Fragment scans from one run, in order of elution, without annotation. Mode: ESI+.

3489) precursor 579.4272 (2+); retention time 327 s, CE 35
133.086	100
177.112	49
221.139	26
173.464	22
173.454	15
117.091	12
740.464	12
357.338	11
283.175	11
199.125	11
964.715	9
450.276	9
313.310	9
652.410	8
353.217	8
243.152	8
696.439	8
309.192	8
920.695	7
459.289	7
450.777	7
175.097	6
134.089	6
784.488	6
679.412	6
832.636	6
785.499	6
591.357	6
767.465	5
788.606	5
265.164	5
327.201	5
124.081	5
222.141	5
635.386	5
229.652	5

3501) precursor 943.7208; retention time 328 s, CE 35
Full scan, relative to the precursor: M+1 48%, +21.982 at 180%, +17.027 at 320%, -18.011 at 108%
943.715	100
428.100	5
827.598	5
249.822	4
628.473	4
446.708	4
111.092	4
410.065	3
294.054	3
147.117	3
175.994	3
630.474	3
196.881	3
173.937	3
195.775	3
175.985	3
128.915	2
97.914	2

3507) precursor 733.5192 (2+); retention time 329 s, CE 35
133.086	100
173.461	93
177.112	65
221.138	25
726.009	22
134.089	15
313.310	14
357.337	13
1141.830	12
1229.875	10
131.070	9
314.313	9
1032.623	9
886.758	8
975.669	8
954.554	8
980.532	8
271.164	8
208.674	8
503.515	8
950.325	7
342.277	7
258.821	7
170.896	6
132.914	5

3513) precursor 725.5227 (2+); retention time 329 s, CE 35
133.086	100
173.458	57
177.112	48
221.138	23
199.126	18
341.343	16
725.524	12
717.510	10
1256.901	9
243.152	9
1213.882	9
1168.856	9
855.516	8
1004.618	8
1169.852	8
265.165	8
828.515	8
385.368	7
175.097	7
353.218	7
960.588	7
297.316	7
872.547	7
1048.648	7
229.652	6
283.175	6
397.247	6
717.006	6
309.191	6
766.480	6
640.812	5
534.539	5
803.270	5
131.071	5
486.597	5
144.905	5

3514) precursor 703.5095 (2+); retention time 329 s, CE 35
133.086	100
184.073	69
177.112	51
173.458	39
221.139	26
147.357	19
185.077	18
341.342	15
131.071	11
961.598	10
872.544	10
186.077	9
147.348	9
147.366	8
1124.818	8
199.126	8
147.337	7
385.370	6
147.378	6
686.514	6
306.309	6
828.522	6
329.891	6
155.100	6
134.089	6
329.448	6
891.682	6
227.424	6
537.681	5
377.455	5
309.190	5
222.619	5
338.877	5
207.639	5
200.195	5
125.479	5

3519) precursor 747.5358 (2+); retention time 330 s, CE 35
133.086	100
173.463	40
177.112	39
221.139	23
341.342	15
243.151	12
199.125	10
173.453	10
730.538	10
385.368	10
265.165	9
1048.643	9
739.526	9
397.243	9
283.175	8
353.218	7
1080.803	7
297.316	7
1257.918	6
134.089	6
1004.622	6
1168.842	6
1300.919	6
948.720	6
943.562	6
1124.824	6
175.097	6
1212.867	6
327.201	5
131.071	5
309.192	5
1380.326	5
1417.443	5
293.350	5
253.290	5
524.606	5

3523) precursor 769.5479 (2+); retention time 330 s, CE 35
133.086	100
173.463	51
177.112	43
221.138	31
769.549	27
199.125	21
483.370	18
173.453	18
385.369	14
341.345	11
227.128	11
175.097	11
507.366	10
243.151	9
1256.898	9
131.070	8
761.030	8
1301.928	7
265.165	7
761.542	7
283.175	7
1213.865	7
1184.570	6
1168.853	6
573.278	6
176.072	6
353.219	6
1070.720	5
161.117	5
212.842	5
491.896	5
276.392	5
478.043	5
134.089	5
264.210	5
207.639	5

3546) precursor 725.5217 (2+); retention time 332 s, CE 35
173.459	100
133.086	79
177.112	35
221.138	18
341.343	13
717.511	12
1323.713	10
199.125	10
685.289	10
422.132	9
258.626	9
328.719	8
178.789	8
273.692	8
163.337	8
299.922	8
148.855	7
133.868	6
143.242	6
149.955	6
153.802	6

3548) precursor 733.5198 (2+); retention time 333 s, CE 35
133.086	100
173.462	80
177.112	49
221.139	25
173.453	13
134.089	12
309.192	11
1032.187	11
691.701	10
391.901	10
322.340	10
304.071	10
497.426	10
496.834	10
208.852	9
131.468	8
125.386	7
146.142	7
160.978	7
149.574	7
137.064	7
127.998	6
125.360	6

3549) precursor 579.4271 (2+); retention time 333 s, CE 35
133.086	100
173.464	71
177.112	42
173.454	41
221.139	21
313.311	15
199.126	11
357.336	10
243.152	10
450.779	10
282.008	9
217.897	9
832.135	9
265.165	8
1018.100	8
454.483	8
117.091	7
320.779	7
205.498	7
305.784	7
212.056	7
155.099	6
190.283	6
149.548	6
149.555	6
121.477	6
116.129	5
110.291	4

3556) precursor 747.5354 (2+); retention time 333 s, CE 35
133.086	100
177.112	55
173.460	49
221.138	20
341.342	12
739.523	10
1168.842	10
385.369	10
1212.880	9
309.191	8
221.640	8
730.547	8
265.164	8
283.175	7
199.125	7
1080.796	7
175.097	7
353.217	7
161.117	7
960.598	7
134.089	6
131.070	6
1004.624	6
1124.828	6
1345.955	6
1169.853	5
1092.673	5
613.384	5
219.123	5
944.592	5
460.285	5
552.029	5
793.301	5
178.116	5
207.640	5
338.205	4

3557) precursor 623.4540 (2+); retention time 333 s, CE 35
133.086	100
177.112	53
221.139	37
173.459	31
589.483	21
147.354	13
784.492	13
313.311	11
117.091	11
199.125	11
147.365	10
309.191	9
1052.768	9
243.152	9
155.099	9
357.338	9
1053.772	8
740.460	8
811.489	8
872.544	7
265.164	7
828.513	7
283.175	7
502.814	7
1008.736	7
131.070	6
767.462	6
397.244	6
311.258	6
353.217	6
920.690	6
964.709	6
1009.743	6
175.097	6
916.572	6
147.344	5

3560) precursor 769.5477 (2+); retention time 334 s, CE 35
173.460	100
133.086	96
177.112	43
769.550	31
227.128	22
341.343	19
221.138	17
479.338	17
483.367	16
199.125	16
496.335	13
645.281	12
564.472	12
1476.418	11
574.489	10
161.117	10
734.558	10
283.176	9
273.678	9
1388.962	9
455.338	9
416.470	8
1395.071	8
438.153	8
454.269	8
540.414	8
285.416	8
461.326	8
905.681	8
433.155	8
282.642	7
325.266	7
247.489	7
355.793	7
200.152	7
223.570	7

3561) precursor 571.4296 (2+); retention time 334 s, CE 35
133.086	100
177.112	62
173.455	37
554.436	32
221.138	31
173.465	31
428.263	19
904.696	14
199.125	13
243.152	13
341.342	12
117.091	12
372.233	12
428.764	11
353.218	11
992.743	11
723.436	10
131.070	9
385.370	9
134.089	8
740.462	8
652.411	8
265.165	8
635.390	8
783.858	7
178.115	7
239.150	7
905.691	7
580.132	7
948.722	7
673.435	7
547.332	7
699.550	6
1045.464	6
229.653	6
283.176	6

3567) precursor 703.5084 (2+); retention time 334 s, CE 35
133.086	100
177.112	50
173.456	37
184.073	31
173.465	20
695.498	19
221.139	17
199.126	16
341.342	14
185.077	12
686.514	10
1212.861	8
385.369	7
1080.797	7
1169.856	7
1196.843	7
1125.836	7
899.547	6
353.218	6
811.489	6
309.191	6
1042.311	6
287.361	5
309.932	5
873.549	5
131.070	5
169.743	5
265.164	5
854.813	5
367.996	5
175.096	5
404.367	5
161.117	5
372.875	5
269.423	5
332.154	5

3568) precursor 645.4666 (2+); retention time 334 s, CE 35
133.086	100
173.462	77
177.112	41
221.139	21
313.311	14
173.453	13
357.337	13
117.091	12
199.126	12
460.284	12
1053.769	11
740.464	9
1162.339	8
243.152	8
1250.027	8
742.229	7
563.092	7
759.037	7
239.148	7
131.071	7
265.164	7
353.216	7
389.416	7
950.956	6
155.099	6
283.177	6
215.538	6
208.680	6
182.803	6
134.089	6
178.116	5
171.210	5
145.828	5
125.413	5
177.827	5
119.044	5

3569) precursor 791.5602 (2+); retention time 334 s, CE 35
133.086	100
173.456	67
177.112	46
221.138	30
173.466	30
265.165	13
309.191	13
1389.995	10
843.002	9
341.213	9
134.089	9
281.174	9
532.767	9
334.471	9
603.767	9
453.597	8
477.061	8
454.476	8
420.279	8
293.856	8
481.607	7
227.963	7
162.694	7
141.983	7
168.811	7
155.494	6
161.415	6
137.250	6

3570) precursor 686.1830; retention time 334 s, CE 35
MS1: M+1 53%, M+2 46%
355.071	100
299.062	100
225.043	48
223.064	38
285.010	33
371.103	27
359.029	22
429.090	22
91.057	17
297.083	15
283.031	13
281.052	12
227.023	10
268.979	8
89.060	7
373.082	6
303.021	4
133.086	3
167.056	3
267.000	3
229.002	2
342.998	2
265.020	2
149.045	2
341.017	2
177.112	1
418.996	1
415.037	1
474.936	1
400.988	1

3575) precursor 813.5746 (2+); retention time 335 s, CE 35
813.586	100
173.455	85
173.465	56
177.112	30
170.117	20
805.549	18
439.119	17
1331.203	16
443.428	16
221.138	16
625.498	15
428.357	15
269.318	15
394.128	14
227.128	14
318.017	14
317.109	14
824.278	14
385.369	13
204.815	13
459.706	13
249.814	12
160.214	11

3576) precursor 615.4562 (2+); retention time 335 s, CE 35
133.086	100
177.112	41
173.463	41
147.356	25
341.341	20
221.138	18
173.454	15
696.442	15
147.366	14
147.346	14
598.465	12
147.376	12
117.091	11
377.803	10
723.436	10
1080.798	9
177.120	9
817.635	9
617.804	9
642.611	8
510.103	8
341.122	8
558.791	8
198.462	8
303.773	8
147.337	8
181.264	8
175.096	8
241.453	8
147.386	7
181.086	7
193.001	7
137.870	7
200.737	7
113.807	7
134.031	6

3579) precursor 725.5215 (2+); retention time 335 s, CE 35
133.086	100
177.112	55
173.463	50
173.454	22
725.522	17
221.139	16
309.191	13
341.342	13
385.369	12
1048.646	11
1004.625	10
265.164	9
283.176	9
872.545	9
199.126	8
161.117	8
916.571	7
943.565	7
1248.525	7
1234.216	7
811.481	7
386.373	6
544.450	6
167.288	6
266.970	6
243.152	6
279.451	6
134.090	6
242.421	5
301.223	5
143.589	5
124.080	4
129.274	4

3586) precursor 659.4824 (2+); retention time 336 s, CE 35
133.086	100
173.463	57
177.112	40
221.139	24
173.453	22
117.091	13
642.487	12
131.070	11
265.165	11
828.515	9
872.544	9
385.368	9
474.645	8
1037.775	8
309.190	8
353.217	7
175.097	7
155.100	7
178.115	7
317.137	7
257.707	7
471.017	7
124.081	7
407.273	7
253.795	6
251.665	6
188.076	6
303.952	6
134.132	5
142.977	5
141.054	5
143.022	5
132.465	4

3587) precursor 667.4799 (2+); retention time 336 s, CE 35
133.086	100
173.463	95
177.112	56
493.390	38
339.290	36
221.138	22
173.454	22
599.499	15
720.244	12
964.710	11
245.170	10
176.617	10
360.680	10
212.679	9
131.070	8
134.543	8
175.478	8
163.157	7
194.695	7
125.918	7
144.391	7
120.771	7
121.101	6

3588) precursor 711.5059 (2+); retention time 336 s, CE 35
173.460	100
133.086	80
177.112	41
221.139	26
711.503	24
199.125	17
1141.821	13
703.494	12
1140.821	12
1185.850	11
312.152	9
196.999	9
134.089	8
974.463	8
283.266	8
317.303	8
313.311	8
217.491	8
508.406	8
233.257	7
147.347	7
159.855	7
148.145	6
136.923	6
140.712	6
151.324	6
127.893	5

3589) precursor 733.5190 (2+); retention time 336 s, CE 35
133.086	100
173.458	56
177.112	37
147.363	25
147.352	22
221.138	21
313.310	12
199.126	12
147.372	10
725.513	10
943.571	10
357.338	10
394.443	9
147.343	9
515.086	9
309.191	9
573.491	9
1353.423	9
459.363	9
203.846	8
161.117	8
179.112	7
147.333	6
135.307	6

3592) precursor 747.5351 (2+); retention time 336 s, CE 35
133.086	100
177.112	47
173.463	47
221.138	24
173.453	16
341.342	15
199.125	14
353.217	13
385.369	13
739.022	11
1004.627	10
730.536	10
960.589	10
283.176	9
739.518	8
134.089	8
309.192	8
1005.623	8
1301.934	7
175.097	7
1256.894	6
397.246	6
327.203	6
1255.142	6
265.163	6
146.094	5
243.151	5
280.355	5
238.166	5
212.405	5
131.070	4
127.681	4
219.122	4
196.109	4

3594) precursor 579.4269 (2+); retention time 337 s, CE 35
133.086	100
173.461	89
177.112	41
221.139	25
876.660	10
117.091	10
635.385	9
313.312	9
239.149	8
723.439	7
965.721	7
229.651	7
131.070	7
450.276	7
199.125	7
740.466	6
1008.739	6
134.089	6
571.411	6
696.442	6
570.914	6
357.337	6
768.770	6
833.628	6
767.607	6
275.709	6
309.193	5
224.063	5
1040.417	5
195.123	5
413.797	5
290.427	5
194.416	5
203.093	5
349.340	5
149.575	4

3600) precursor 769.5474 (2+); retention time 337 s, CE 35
173.461	100
133.086	67
177.113	37
769.551	25
479.337	21
221.139	21
341.342	17
564.474	17
199.126	16
547.473	16
483.371	14
1389.979	14
1256.893	12
385.371	12
1454.740	10
667.393	10
131.071	10
175.097	9
1022.704	9
592.500	9
1048.645	9
943.555	9
451.866	9
763.352	9
413.322	9
243.152	8
473.879	8
276.191	8
144.664	8
151.506	8
236.011	8
176.763	7
137.616	7
149.594	6
140.448	6
142.291	6

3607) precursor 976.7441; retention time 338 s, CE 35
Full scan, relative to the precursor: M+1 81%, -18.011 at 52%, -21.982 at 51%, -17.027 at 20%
277.217	100
293.211	92
289.181	81
121.101	64
149.132	63
629.476	61
641.444	57
877.726	57
625.445	54
613.483	54
133.101	54
135.117	51
275.200	51
261.221	50
119.085	49
109.101	49
615.497	48
291.195	45
163.112	44
107.086	40
599.503	40
647.480	39
505.352	39
151.112	39
958.727	39
631.493	39
905.684	38
149.096	38
161.133	36
171.117	35
619.453	35
273.185	35
131.085	34
105.070	34
145.101	34
179.143	33

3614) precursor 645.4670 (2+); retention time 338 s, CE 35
133.086	100
173.459	86
177.112	71
147.359	41
221.139	27
147.350	21
147.370	19
117.091	17
917.577	16
147.340	15
1004.621	14
305.271	14
147.379	13
405.031	13
197.482	12
243.653	12
178.261	11
283.846	11
173.472	11
147.389	11
175.453	11
147.294	11
184.493	10
211.862	10
172.206	10
161.744	10
153.896	9
146.168	9
132.632	9
134.089	9
132.754	9
139.564	9
161.002	8
119.040	8

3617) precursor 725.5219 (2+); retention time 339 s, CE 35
133.086	100
173.458	90
177.112	36
221.139	20
916.571	13
385.370	11
353.217	10
1300.924	10
341.343	9
845.904	8
1070.870	8
243.152	8
1212.546	8
302.382	8
1277.127	7
251.467	7
187.009	7
280.538	7
315.482	7
254.693	6
295.698	6
132.645	6
131.814	5
141.461	5
147.853	5
132.633	5
136.421	5
137.682	5

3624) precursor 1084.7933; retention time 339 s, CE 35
553.390	100
554.393	96
313.181	43
314.184	19
193.031	5
967.879	5
242.791	4
347.129	4
327.379	4
508.801	4
166.112	4
229.996	4
136.869	4
134.018	3
118.100	3

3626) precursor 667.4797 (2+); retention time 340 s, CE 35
133.086	100
177.112	54
173.457	40
493.390	30
339.290	30
221.138	24
147.355	23
199.125	17
313.310	16
633.509	15
1097.799	15
147.365	14
243.151	14
265.165	13
599.501	13
283.175	13
667.480	12
828.514	12
658.971	12
335.257	12
173.466	11
277.216	11
147.345	10
960.594	10
965.715	10
865.223	9
916.574	9
147.376	9
353.218	9
983.688	8
240.845	8
261.222	7
147.394	7
293.211	7
415.431	7
147.325	7

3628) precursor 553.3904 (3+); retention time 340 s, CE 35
553.390	100
313.181	45
173.457	4
263.199	1
173.466	1

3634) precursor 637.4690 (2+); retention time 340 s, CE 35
173.460	100
133.086	85
177.112	35
221.139	23
117.091	13
1036.766	12
131.070	11
502.814	11
1191.072	11
723.438	10
427.373	9
896.955	9
354.631	9
241.026	9
311.368	9
639.937	9
676.366	9
271.628	8
821.173	8
368.660	8
211.993	8
544.711	7
251.294	7
195.705	6
118.877	6

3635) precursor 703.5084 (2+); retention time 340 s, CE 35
133.086	100
177.112	60
173.456	59
221.138	39
173.465	28
341.342	18
199.126	16
695.494	16
441.275	14
309.190	13
504.312	12
385.370	12
686.511	11
265.165	11
201.399	10
992.743	10
680.821	9
221.640	9
397.244	9
954.345	9
327.202	9
215.280	8
353.218	8
529.268	8
506.890	8
291.018	8
270.194	8
188.115	8
253.420	8
201.200	8
180.640	8
174.904	8
377.035	7
971.058	7
143.750	7
145.060	7

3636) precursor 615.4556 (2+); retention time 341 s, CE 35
133.086	100
173.455	67
173.465	63
177.112	56
221.139	22
740.463	17
598.460	16
341.341	14
1162.228	13
208.141	12
219.052	11
385.918	11
231.999	11
193.062	11
359.618	11
207.254	9
143.367	9
139.327	8
129.611	8
158.529	8
170.842	8
163.154	7
124.081	7
166.994	7
118.878	7
142.928	7
134.795	7
167.777	7
119.131	7

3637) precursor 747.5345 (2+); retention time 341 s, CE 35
173.460	100
133.086	98
177.112	39
221.139	21
473.206	12
432.596	11
1322.659	10
160.397	9
432.557	9
1273.999	9
339.483	9
478.749	9
739.266	9
309.613	8
213.773	8
234.769	8
159.592	8
154.930	7
169.118	7
172.242	7
131.354	7
156.251	6
128.893	6

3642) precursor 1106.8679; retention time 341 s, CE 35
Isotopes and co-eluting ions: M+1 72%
531.408	100
105.000	35
345.210	10
273.188	8
291.199	6
513.398	2
903.688	2
111.117	2
235.112	2
815.727	2
296.909	2
306.855	2
341.414	2
123.011	1
173.892	1

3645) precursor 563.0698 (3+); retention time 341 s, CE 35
547.332	100
173.457	90
379.216	89
193.017	75
289.183	68
547.403	57
177.112	46
211.027	36
173.466	24
221.139	21
361.205	17
283.175	11
359.028	11
459.280	10
293.793	9
239.478	9
794.768	9
199.125	8
312.056	8
302.509	8
336.134	8
141.519	7
313.989	7
163.049	7

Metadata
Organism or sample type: Homo sapiens
MS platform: Obitrap ID-X Tribrid
Study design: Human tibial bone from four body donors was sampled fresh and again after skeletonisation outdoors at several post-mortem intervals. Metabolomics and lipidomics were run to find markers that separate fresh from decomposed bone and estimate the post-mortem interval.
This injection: method: reversed-phase C18, positive ESI, lipidomics; decomposition stage: Fresh; time: 2-10 days (fresh, pre-placement); material: tibial bone; clinical group: deceased body donor
Data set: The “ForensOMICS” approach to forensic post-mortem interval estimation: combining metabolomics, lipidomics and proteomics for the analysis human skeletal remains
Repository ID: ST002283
